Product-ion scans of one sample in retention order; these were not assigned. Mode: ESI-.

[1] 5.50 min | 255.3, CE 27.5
  103.0 <1>
  150.9 <1>
  176.9 <1>
  194.8 <1>
  199.5 <2>
  210.1 <1>
  211.1 <2>
  212.2 <1>
  223.9 <2>
  227.0 <3>
  237.3 <21>
  238.2 <4>
  239.8 <2>
  255.2 <100>

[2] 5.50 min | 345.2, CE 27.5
  313.3 <100>
  314.3 <13>
  331.2 <4>

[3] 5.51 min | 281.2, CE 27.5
  97.2 <2>
  245.1 <4>
  248.3 <4>
  253.4 <6>
  262.3 <12>
  263.2 <100>
  264.3 <13>
  281.3 <57>

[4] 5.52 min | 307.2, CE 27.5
  271.3 <3>
  287.3 <4>
  289.2 <100>
  290.3 <24>

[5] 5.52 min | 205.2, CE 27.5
  189.2 <4>
  190.1 <1>
  205.1 <100>

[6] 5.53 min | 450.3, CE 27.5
  196.1 <2>
  253.2 <100>
  254.2 <14>

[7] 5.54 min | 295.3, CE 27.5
  141.2 <10>
  177.0 <16>
  189.0 <26>
  197.2 <6>
  221.2 <7>
  222.1 <6>
  237.2 <13>
  251.2 <13>
  259.5 <9>
  268.1 <7>
  277.3 <100>
  278.2 <30>
  280.2 <9>
  281.1 <24>
  282.1 <8>
  291.5 <9>
  293.1 <18>
  295.2 <63>

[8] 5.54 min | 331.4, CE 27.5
  313.3 <100>
  314.3 <24>
  331.3 <4>

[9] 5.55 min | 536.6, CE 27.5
  181.1 <5>
  207.2 <20>
  293.3 <13>
  297.4 <7>
  310.2 <50>
  311.3 <64>
  312.3 <10>
  336.3 <94>
  337.3 <19>
  352.4 <22>
  353.4 <5>
  488.6 <17>
  489.5 <4>
  504.5 <31>
  505.7 <17>
  506.6 <100>
  507.6 <29>
  518.6 <6>

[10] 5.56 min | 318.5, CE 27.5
  154.1 <3>
  191.1 <4>
  204.9 <3>
  207.1 <2>
  211.0 <2>
  218.8 <3>
  232.3 <5>
  273.0 <8>
  275.3 <4>
  285.2 <21>
  297.4 <15>
  298.5 <100>
  299.5 <26>
  301.2 <2>
  303.3 <8>
  304.3 <6>
  318.4 <8>

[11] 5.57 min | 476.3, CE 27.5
  279.2 <100>
  280.3 <4>

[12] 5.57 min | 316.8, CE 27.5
  271.1 <2>
  272.1 <2>
  285.2 <3>
  295.3 <3>
  296.7 <25>
  297.5 <100>
  298.6 <5>

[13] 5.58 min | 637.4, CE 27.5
  283.2 <4>
  295.1 <12>
  316.5 <8>
  317.5 <12>
  318.5 <22>
  331.5 <6>
  384.3 <4>
  418.8 <6>
  494.3 <4>
  497.3 <4>
  505.4 <100>
  506.4 <93>
  580.2 <14>
  605.5 <7>
  610.5 <9>
  619.5 <8>
  623.4 <5>
  637.6 <8>

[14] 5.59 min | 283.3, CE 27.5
  83.1 <2>
  84.2 <2>
  109.1 <2>
  134.9 <3>
  163.0 <2>
  174.0 <2>
  187.2 <7>
  199.3 <2>
  203.3 <3>
  211.1 <3>
  213.0 <2>
  242.5 <2>
  263.3 <5>
  265.1 <69>
  266.4 <16>
  283.1 <100>

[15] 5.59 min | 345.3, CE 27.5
  313.3 <100>
  314.3 <13>
  331.3 <5>

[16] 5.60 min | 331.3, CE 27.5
  313.3 <100>
  314.2 <25>
  331.3 <5>

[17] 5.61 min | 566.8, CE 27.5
  205.1 <20>
  295.4 <30>
  298.5 <22>
  308.4 <19>
  313.3 <25>
  327.4 <40>
  364.9 <29>
  365.6 <26>
  381.6 <19>
  521.6 <20>
  522.7 <42>
  523.6 <57>
  533.7 <23>
  534.5 <22>
  538.1 <22>
  547.7 <49>
  549.6 <100>
  551.3 <20>

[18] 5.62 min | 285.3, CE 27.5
  174.3 <12>
  241.2 <3>
  256.7 <11>
  266.2 <100>
  267.4 <5>
  285.4 <20>

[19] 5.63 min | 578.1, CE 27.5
  431.2 <100>
  457.3 <9>
  516.2 <35>
  526.2 <2>
  548.5 <2>
  578.4 <3>

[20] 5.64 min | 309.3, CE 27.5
  139.1 <4>
  155.1 <8>
  170.1 <3>
  191.3 <5>
  209.3 <4>
  212.2 <3>
  217.0 <3>
  246.6 <5>
  264.1 <3>
  265.3 <15>
  273.1 <5>
  276.1 <15>
  280.1 <4>
  281.2 <8>
  291.3 <100>
  292.3 <14>
  293.3 <3>
  309.3 <58>

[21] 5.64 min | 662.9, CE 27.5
  277.2 <9>
  278.5 <7>
  279.3 <84>
  280.3 <28>
  281.2 <100>
  282.3 <32>
  331.2 <11>
  349.7 <8>
  366.5 <10>
  367.4 <16>
  392.4 <25>
  393.4 <7>
  629.6 <41>
  630.6 <15>
  632.6 <31>
  633.7 <16>
  643.5 <16>
  644.5 <8>

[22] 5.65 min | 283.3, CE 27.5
  82.9 <14>
  109.0 <7>
  135.0 <40>
  163.0 <9>
  174.1 <59>
  175.2 <6>
  187.2 <26>
  189.1 <18>
  198.9 <18>
  200.0 <9>
  227.2 <8>
  235.3 <7>
  253.4 <8>
  255.2 <9>
  264.2 <38>
  265.3 <93>
  266.8 <19>
  283.3 <100>

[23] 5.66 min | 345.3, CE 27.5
  313.3 <100>
  314.3 <16>
  331.3 <4>

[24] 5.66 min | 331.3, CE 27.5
  313.3 <100>
  314.3 <14>
  331.3 <3>

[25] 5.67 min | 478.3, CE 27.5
  281.3 <100>

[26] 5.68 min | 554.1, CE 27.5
  407.2 <100>
  433.3 <4>

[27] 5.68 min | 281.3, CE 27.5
  96.9 <3>
  111.1 <3>
  180.0 <3>
  182.9 <2>
  190.9 <2>
  219.1 <3>
  224.0 <3>
  224.8 <5>
  234.5 <2>
  237.9 <3>
  249.1 <3>
  251.1 <2>
  260.5 <2>
  261.2 <10>
  262.3 <28>
  263.3 <62>
  264.3 <16>
  281.2 <100>

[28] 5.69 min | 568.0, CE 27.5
  283.3 <3>
  407.3 <100>
  433.4 <3>
  508.5 <4>

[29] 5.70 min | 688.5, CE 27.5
  253.2 <100>
  254.2 <30>
  255.2 <31>
  256.3 <4>
  281.3 <10>
  446.3 <7>
  450.3 <3>
  451.3 <3>
  452.3 <12>
  453.4 <3>

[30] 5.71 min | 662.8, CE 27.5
  277.3 <8>
  279.2 <76>
  280.1 <14>
  281.2 <100>
  282.3 <18>
  366.5 <10>
  367.4 <14>
  392.5 <18>
  393.5 <6>
  406.4 <5>
  605.3 <5>
  629.5 <32>
  630.7 <20>
  631.9 <8>
  632.7 <18>
  633.7 <11>
  643.6 <15>
  644.6 <8>

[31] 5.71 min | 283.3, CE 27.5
  82.9 <10>
  135.1 <29>
  161.0 <16>
  162.9 <12>
  173.1 <12>
  174.1 <82>
  175.2 <12>
  187.1 <49>
  189.2 <17>
  199.2 <23>
  221.1 <9>
  229.1 <10>
  252.6 <11>
  255.2 <11>
  264.2 <37>
  265.2 <100>
  266.3 <17>
  283.2 <92>

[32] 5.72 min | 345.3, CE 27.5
  313.3 <100>
  314.3 <22>
  331.3 <5>

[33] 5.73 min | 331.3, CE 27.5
  313.3 <100>
  314.3 <15>
  331.3 <3>

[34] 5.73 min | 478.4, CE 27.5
  281.2 <100>
  282.3 <12>

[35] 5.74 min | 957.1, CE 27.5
  281.2 <11>
  478.3 <100>

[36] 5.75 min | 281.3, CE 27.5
  139.0 <3>
  141.2 <3>
  151.1 <6>
  155.0 <4>
  189.3 <5>
  207.3 <3>
  209.1 <3>
  221.1 <5>
  222.4 <4>
  234.7 <4>
  237.0 <9>
  245.3 <6>
  249.4 <5>
  250.1 <3>
  262.2 <25>
  263.1 <100>
  264.2 <18>
  281.2 <95>

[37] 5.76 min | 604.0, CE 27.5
  255.4 <3>
  273.1 <10>
  285.3 <3>
  291.2 <3>
  457.2 <100>
  483.2 <14>
  528.4 <5>
  541.7 <8>
  542.3 <62>
  559.5 <2>
  586.2 <3>

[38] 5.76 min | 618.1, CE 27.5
  197.1 <6>
  281.2 <3>
  285.4 <4>
  315.2 <2>
  457.2 <100>
  483.4 <9>
  499.3 <4>
  500.8 <2>
  541.6 <5>
  542.2 <89>
  555.4 <5>
  556.4 <6>
  585.6 <3>
  586.4 <2>
  599.4 <8>
  600.7 <4>

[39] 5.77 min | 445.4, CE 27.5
  191.0 <11>
  295.3 <4>
  313.3 <100>
  314.2 <22>
  331.3 <4>
  415.4 <37>
  416.4 <12>
  427.4 <14>
  428.4 <4>

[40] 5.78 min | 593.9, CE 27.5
  325.2 <12>
  326.5 <11>
  338.3 <13>
  339.3 <12>
  364.5 <22>
  367.5 <12>
  392.5 <13>
  433.2 <100>
  459.4 <10>
  499.2 <9>
  500.1 <9>
  503.5 <9>
  531.6 <10>
  532.4 <8>
  560.6 <22>
  562.6 <40>
  563.7 <19>
  575.2 <10>

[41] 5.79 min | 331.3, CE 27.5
  313.3 <100>
  314.3 <14>
  331.3 <3>

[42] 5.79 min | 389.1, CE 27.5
  271.2 <3>
  297.2 <100>
  315.1 <79>

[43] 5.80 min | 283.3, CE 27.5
  83.0 <12>
  109.0 <8>
  135.0 <13>
  155.1 <6>
  159.0 <8>
  161.2 <9>
  162.9 <9>
  173.9 <68>
  175.1 <5>
  185.1 <6>
  187.1 <26>
  189.1 <13>
  199.0 <31>
  200.0 <9>
  255.1 <6>
  263.2 <10>
  265.2 <100>
  266.3 <17>

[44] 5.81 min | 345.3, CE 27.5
  313.4 <100>
  314.3 <16>
  331.3 <4>

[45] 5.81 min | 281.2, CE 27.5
  82.8 <8>
  95.0 <5>
  126.2 <8>
  136.0 <5>
  149.0 <6>
  169.0 <4>
  183.1 <7>
  189.1 <13>
  197.3 <4>
  198.1 <4>
  236.8 <10>
  248.2 <10>
  249.1 <10>
  261.0 <8>
  262.2 <32>
  263.2 <100>
  264.3 <30>
  281.2 <82>

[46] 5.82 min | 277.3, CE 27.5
  179.1 <6>
  205.2 <2>
  233.2 <100>
  234.3 <8>
  257.1 <4>
  259.2 <32>
  260.3 <6>
  275.2 <5>

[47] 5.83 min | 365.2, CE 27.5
  273.2 <100>
  291.2 <72>

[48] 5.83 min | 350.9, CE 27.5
  233.2 <100>
  259.3 <24>
  277.2 <84>
  335.2 <33>
  336.2 <27>
  337.3 <4>
  351.3 <5>

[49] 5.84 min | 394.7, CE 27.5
  253.2 <9>
  277.3 <15>
  314.2 <11>
  320.2 <17>
  331.1 <12>
  338.2 <88>
  349.2 <9>
  350.2 <14>
  351.3 <100>
  354.6 <9>
  363.1 <28>
  364.9 <11>
  366.2 <93>
  373.4 <12>
  375.5 <10>
  377.3 <16>
  380.2 <16>
  394.5 <13>

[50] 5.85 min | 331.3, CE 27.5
  313.3 <100>
  314.3 <22>
  331.3 <5>

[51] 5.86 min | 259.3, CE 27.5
  81.0 <17>
  83.0 <52>
  97.0 <39>
  108.9 <35>
  122.9 <16>
  146.0 <22>
  149.0 <12>
  159.0 <31>
  163.0 <26>
  173.1 <10>
  175.1 <12>
  203.0 <23>
  231.1 <60>
  232.1 <11>
  239.1 <100>
  240.1 <29>
  241.2 <31>
  257.2 <11>

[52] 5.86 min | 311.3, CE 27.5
  101.1 <6>
  124.2 <5>
  170.2 <5>
  183.0 <85>
  184.1 <24>
  196.9 <8>
  226.2 <6>
  239.1 <6>
  247.3 <5>
  266.1 <5>
  267.0 <6>
  269.1 <5>
  278.0 <5>
  279.2 <7>
  293.3 <100>
  294.3 <33>
  297.1 <5>
  311.3 <37>

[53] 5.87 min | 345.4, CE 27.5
  313.3 <100>
  314.3 <21>
  331.3 <5>

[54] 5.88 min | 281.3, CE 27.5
  83.0 <2>
  141.2 <2>
  169.3 <5>
  190.9 <5>
  236.3 <4>
  237.0 <2>
  238.0 <2>
  239.2 <3>
  244.3 <4>
  245.5 <2>
  248.0 <4>
  249.1 <15>
  250.1 <2>
  261.3 <3>
  262.2 <27>
  263.1 <82>
  264.3 <14>
  281.2 <100>

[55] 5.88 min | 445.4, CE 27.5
  191.0 <10>
  295.3 <4>
  313.3 <100>
  314.4 <22>
  331.3 <4>
  415.3 <34>
  416.4 <11>
  427.3 <12>
  428.4 <5>

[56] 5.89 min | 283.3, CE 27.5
  83.0 <4>
  109.1 <6>
  135.2 <12>
  163.2 <6>
  173.9 <22>
  175.1 <6>
  187.1 <5>
  189.2 <8>
  199.2 <5>
  226.8 <7>
  239.1 <3>
  241.9 <7>
  252.9 <6>
  255.2 <3>
  264.1 <28>
  265.3 <73>
  266.3 <10>
  283.2 <100>

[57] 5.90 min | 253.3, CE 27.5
  111.1 <1>
  183.0 <1>
  217.1 <1>
  235.2 <24>
  236.3 <2>
  253.2 <100>

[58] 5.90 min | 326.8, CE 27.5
  162.9 <4>
  182.9 <31>
  184.0 <14>
  185.0 <13>
  191.1 <8>
  229.1 <6>
  267.0 <5>
  281.3 <6>
  283.2 <100>
  294.1 <6>
  295.3 <9>
  296.3 <4>
  298.6 <7>
  306.6 <4>
  307.4 <5>
  308.2 <5>
  309.3 <62>
  325.2 <22>

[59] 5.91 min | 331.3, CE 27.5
  313.3 <100>
  314.3 <22>
  331.2 <4>

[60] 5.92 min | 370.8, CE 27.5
  253.2 <21>
  255.1 <11>
  309.3 <14>
  311.5 <28>
  312.2 <50>
  313.2 <54>
  326.2 <29>
  327.2 <32>
  336.1 <20>
  339.3 <10>
  342.4 <13>
  350.3 <10>
  351.4 <46>
  352.4 <56>
  353.3 <100>
  354.3 <67>
  355.3 <31>
  370.9 <12>

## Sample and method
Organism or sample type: Rattus norvegicus
Mass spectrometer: Thermo Q Exactive Orbitrap
Preparation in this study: Brain hemisphere flash frozen in liquid nitrogen; reversed phase ACE Excel 2 C18-PFP column (100 x 2.1 mm, 2 um); Thermo Q Exactive Orbitrap, positive and negative modes.
This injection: method: negative mode, reversed phase C18-PFP; material: brain tissue; chromatography: Reversed phase; ACE Excel 2 C18-PFP (100 x 2.1mm, 2um)
Data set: Cocaine administration and withdrawal
